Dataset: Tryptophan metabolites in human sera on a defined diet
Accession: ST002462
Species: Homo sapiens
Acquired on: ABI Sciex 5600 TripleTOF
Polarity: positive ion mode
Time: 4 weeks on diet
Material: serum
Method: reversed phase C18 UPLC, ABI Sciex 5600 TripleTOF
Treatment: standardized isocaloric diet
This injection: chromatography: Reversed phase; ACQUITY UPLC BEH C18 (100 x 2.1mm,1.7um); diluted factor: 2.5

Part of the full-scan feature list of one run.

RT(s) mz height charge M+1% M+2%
704 343.248 5.1e2 - - -
704 384.249 2.7e2 - - -
706 335.220 3.7e2 - - -
706 263.226 2.7e2 - - -
708 270.234 5.4e2 - - -
708 469.293 4.8e2 - - -
708 235.193 4.5e2 - - -
708 295.184 3.9e2 - - -
708 336.161 2.2e2 - - -
708 447.309 1.8e2 - - -
711 411.288 3.2e2 - - -
711 224.092 1.4e2 - - -
713 285.095 3.9e2 - - -
713 253.205 2.9e2 - - -
713 219.159 1.7e2 - - -
713 195.090 1.6e2 - - -
713 274.116 1.4e2 - - -
713 321.204 1.3e2 - - -
715 139.124 4.0e2 - - -
715 249.174 3.7e2 - - -
715 459.313 3.2e2 - - -
715 121.111 2.9e2 - - -
715 293.206 2.5e2 - - -
715 341.232 2.4e2 - - -
715 187.077 2.3e2 - - -
715 435.368 2.3e2 - - -
715 293.169 2.1e2 - - -
715 344.248 2.0e2 - - -
715 157.099 1.8e2 - - -
715 349.227 1.7e2 - - -
715 270.309 1.5e2 - - -
715 195.156 1.5e2 - - -
715 280.191 1.3e2 - - -
715 453.262 1.3e2 - - -
715 373.141 1.0e2 - - -
715 129.066 6.8e1 - - -
718 354.301 5.5e2 - - -
718 240.220 5.3e2 - - -
718 348.253 3.8e2 - - -
718 341.131 3.4e2 - - -
718 255.185 3.3e2 - - -
718 365.233 3.2e2 - - -
718 209.174 9.1e1 - - -
718 167.089 8.3e1 - - -
718 170.134 7.8e1 - - -
718 408.354 7.1e1 - - -
722 433.293 4.8e2 - - -
722 278.277 3.3e2 - - -
722 300.176 3.1e2 - - -
722 371.356 2.9e2 - - -
722 450.321 2.3e2 - - -
722 479.353 1.7e2 - - -
722 55.044 9.8e1 - - -
725 380.316 2.0e2 - - -
725 309.203 1.5e2 - - -
727 481.295 4.8e2 - - -
727 275.214 3.0e2 - - -
727 337.238 1.7e2 - - -
729 309.239 1.6e2 - - -
731 237.134 1.8e2 - - -
731 327.114 1.3e2 - - -
731 419.360 1.1e2 - - -
734 359.280 4.9e2 - - -
734 251.191 3.8e2 - - -
734 241.203 3.5e2 - - -
734 267.185 3.0e2 - - -
734 126.971 3.0e2 - - -
734 191.125 2.5e2 - - -
734 372.142 2.5e2 - - -
734 260.195 2.4e2 - - -
734 151.123 2.4e2 - - -
734 153.105 1.8e2 - - -
734 265.169 1.8e2 - - -
734 241.277 1.7e2 - - -
734 117.969 1.7e2 - - -
734 295.221 1.5e2 - - -
734 209.175 1.2e2 - - -
734 165.105 7.4e1 - - -
736 261.173 3.1e2 - - -
736 467.277 3.0e2 - - -
738 349.231 4.7e2 - - -
738 297.198 4.6e2 - - -
738 195.120 4.5e2 - - -
738 114.100 3.9e2 - - -
738 99.976 3.5e2 - - -
738 395.372 3.5e2 - - -
738 140.080 3.3e2 - - -
738 103.964 2.1e2 - - -
738 297.292 2.0e2 - - -
738 129.063 2.0e2 - - -
738 123.109 2.0e2 - - -
738 193.104 1.8e2 - - -
738 383.210 1.7e2 - - -
738 257.254 1.6e2 - - -
741 440.318 5.1e2 - - -
741 221.175 5.0e2 - - -
741 98.969 4.4e2 - - -
741 418.303 4.4e2 - - -
741 279.187 4.0e2 - - -
741 375.279 3.8e2 - - -
